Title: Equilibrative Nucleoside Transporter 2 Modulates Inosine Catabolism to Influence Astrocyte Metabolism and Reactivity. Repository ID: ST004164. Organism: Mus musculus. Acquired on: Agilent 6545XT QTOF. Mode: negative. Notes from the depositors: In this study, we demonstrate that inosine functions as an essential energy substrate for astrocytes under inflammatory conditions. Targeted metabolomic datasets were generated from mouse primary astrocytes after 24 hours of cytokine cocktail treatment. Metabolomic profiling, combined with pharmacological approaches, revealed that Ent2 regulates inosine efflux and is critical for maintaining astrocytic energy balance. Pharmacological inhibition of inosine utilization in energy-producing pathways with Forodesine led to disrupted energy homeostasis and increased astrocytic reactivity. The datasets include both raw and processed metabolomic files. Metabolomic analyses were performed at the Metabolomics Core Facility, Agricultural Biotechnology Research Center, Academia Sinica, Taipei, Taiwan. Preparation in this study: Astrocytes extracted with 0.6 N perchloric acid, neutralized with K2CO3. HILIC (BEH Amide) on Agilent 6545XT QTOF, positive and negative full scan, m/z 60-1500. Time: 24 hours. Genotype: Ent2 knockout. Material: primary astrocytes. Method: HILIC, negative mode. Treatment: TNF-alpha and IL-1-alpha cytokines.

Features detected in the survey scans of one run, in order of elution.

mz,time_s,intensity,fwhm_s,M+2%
198.9,326,2.7e2,2,-
412.9,326,3.5e2,6,-
526.8,327,3.6e2,3,-
155.0,341,2.7e2,3,-
67.0,346,3.2e2,11,-
155.0,348,3.1e2,6,-
78.0,351,3.0e2,7,-
641.9,357,3.2e2,4,-
173.0,359,3.3e2,8,-
63.0,359,2.9e2,5,-
435.1,360,3.2e2,5,-
88.0,362,3.2e2,8,-
141.0,364,2.9e2,2,-
123.9,374,3.5e2,8,-
435.1,374,3.1e2,4,-
435.1,381,3.2e2,2,-
155.9,386,3.6e2,3,-
192.0,389,3.2e2,6,-
201.0,393,3.0e2,9,-
156.9,400,3.6e2,12,-
255.2,404,2.7e2,2,-
80.9,406,2.9e2,7,-
234.0,409,3.5e2,25,-
80.9,429,2.8e2,2,-
234.0,447,3.0e2,2,-
257.0,448,3.0e2,10,-
80.9,450,3.2e2,5,-
991.5,457,2.8e2,2,-
189.0,459,2.4e2,5,-
233.9,461,3.6e2,12,-
221.0,464,2.9e2,8,-
258.9,464,2.7e2,5,-
66.0,471,2.8e2,3,-
221.0,473,2.6e2,6,-
80.9,474,3.6e2,43,-
116.9,479,3.6e2,31,-
167.0,480,3.1e2,6,-
167.0,492,3.6e2,19,-
221.0,495,2.7e2,8,-
417.1,499,3.6e2,11,-
83.0,507,3.6e2,17,-
483.7,507,3.1e2,7,-
66.0,507,2.7e2,4,-
417.1,509,3.0e2,7,-
221.0,510,2.4e2,8,-
336.9,510,3.4e2,3,-
233.0,510,2.7e2,3,-
120.0,512,2.4e2,4,-
234.9,514,3.2e2,10,-
477.7,514,3.0e2,4,-
66.0,516,3.1e2,6,-
303.5,517,3.4e2,23,-
336.9,521,3.0e2,11,-
483.7,522,3.0e2,7,-
80.9,524,3.1e2,9,-
66.0,527,3.4e2,5,-
198.0,528,3.2e2,5,-
477.7,528,2.7e2,3,-
137.9,530,2.4e2,3,-
684.3,535,3.6e2,13,-
198.0,536,3.4e2,6,-
80.9,539,3.1e2,5,-
477.7,539,2.9e2,5,-
66.0,543,3.4e2,11,-
97.0,545,2.9e2,9,-
417.1,545,2.5e2,6,-
221.0,546,3.3e2,7,-
116.9,549,2.8e2,5,-
233.0,555,3.1e2,3,-
234.9,556,3.4e2,13,-
260.1,559,2.7e2,4,-
116.9,562,2.8e2,11,-
66.0,566,3.0e2,19,-
221.0,570,2.9e2,4,-
116.9,570,2.7e2,5,-
120.0,570,3.3e2,8,-
233.0,571,2.9e2,5,-
469.1,572,2.9e2,5,-
372.1,573,2.6e2,5,-
396.9,574,2.6e2,3,-
120.0,577,3.6e2,8,-
80.9,577,2.7e2,3,-
372.1,578,2.9e2,2,-
344.0,578,2.5e2,9,-
233.0,579,2.9e2,6,-
221.0,580,2.9e2,3,-
116.9,581,3.2e2,3,-
199.0,583,2.8e2,7,-
467.1,584,2.6e2,2,-
489.7,586,2.4e2,5,-
208.0,586,2.3e2,4,-
489.4,587,2.6e2,9,-
344.0,588,3.4e2,5,-
347.1,588,2.5e2,3,-
301.0,590,2.9e2,5,-
463.1,591,3.1e2,15,-
260.1,594,3.1e2,17,-
66.0,594,3.1e2,5,-
467.0,594,3.0e2,12,-
208.0,594,2.6e2,4,-
120.0,595,3.4e2,5,-
62.0,595,3.5e2,10,-
344.0,596,2.6e2,4,-
83.0,597,2.8e2,4,-
120.0,599,3.4e2,5,-
463.1,599,3.3e2,4,-
66.0,600,3.7e2,4,-
80.9,600,3.1e2,12,-
233.0,601,2.9e2,6,-
97.0,601,3.4e2,18,-
281.5,603,2.8e2,3,-
281.1,604,3.2e2,8,-
489.7,607,3.4e2,5,-
617.1,607,2.9e2,4,-
233.0,607,3.3e2,27,-
544.4,608,3.6e2,9,-
372.1,608,3.1e2,19,-
272.1,609,3.1e2,5,-
344.0,609,3.7e2,25,-
478.1,609,3.2e2,23,-
120.0,612,3.2e2,6,-
281.1,612,2.8e2,3,-
80.9,614,3.2e2,5,-
208.0,614,2.6e2,8,-
463.0,616,3.5e2,8,-
372.1,616,3.1e2,8,-
97.0,616,3.1e2,8,-
281.1,617,2.7e2,3,-
66.0,618,3.4e2,3,-
120.0,621,3.6e2,4,-
301.0,622,2.6e2,5,-
221.0,623,2.8e2,4,-
199.0,623,2.7e2,3,-
617.1,623,3.3e2,5,-
608.1,623,2.9e2,4,-
347.1,624,3.2e2,8,-
198.0,625,2.8e2,8,-
237.6,627,3.6e2,3,-
208.0,627,2.6e2,6,-
97.0,627,3.3e2,14,-
372.1,629,2.7e2,5,-
66.0,630,3.5e2,15,-
468.7,632,2.8e2,4,-
344.0,632,3.1e2,9,-
489.7,634,2.9e2,6,-
62.0,636,3.2e2,21,-
335.9,636,2.4e2,3,-
372.1,636,3.4e2,9,-
281.5,636,2.8e2,2,-
80.9,637,3.0e2,9,-
608.1,637,2.9e2,6,-
116.9,637,2.6e2,10,-
233.0,639,2.9e2,5,-
97.0,640,2.8e2,10,-
83.0,641,2.4e2,5,-
466.8,642,3.2e2,14,-
233.0,645,3.3e2,8,-
462.7,645,3.1e2,3,-
456.0,646,2.6e2,8,-
272.1,647,2.5e2,4,-
489.7,648,3.4e2,10,-
208.0,648,3.0e2,5,-
468.7,649,3.3e2,4,-
301.0,650,3.5e2,4,-
456.0,654,2.5e2,3,-
234.9,654,3.7e2,15,-
80.9,654,3.5e2,11,-
301.0,655,3.2e2,3,-
445.1,660,3.6e2,6,-
97.0,660,3.3e2,9,-
467.4,661,3.1e2,3,-
281.1,661,2.5e2,5,-
272.1,662,3.3e2,5,-
451.6,663,3.6e2,5,-
462.5,663,3.0e2,3,-
116.9,664,3.1e2,9,-
307.6,666,3.2e2,3,-
404.1,667,2.6e2,5,-
426.6,670,3.4e2,3,-
445.2,670,2.4e2,3,-
97.0,671,3.4e2,6,-
396.9,672,3.5e2,12,-
176.9,673,3.5e2,23,-
460.1,674,2.4e2,4,-
475.0,675,3.1e2,3,-
381.7,675,3.1e2,2,-
477.4,676,3.1e2,6,-
483.1,676,2.9e2,3,-
462.5,678,3.6e2,7,-
85.0,678,3.3e2,11,-
425.6,678,3.0e2,9,-
352.4,680,3.4e2,4,-
434.1,681,3.4e2,17,-
445.0,682,3.2e2,12,-
471.3,683,3.3e2,9,-
97.0,683,3.5e2,13,-
85.0,684,2.9e2,4,-
259.1,684,2.8e2,5,-
419.1,684,2.3e2,7,-
622.8,684,3.4e2,9,-
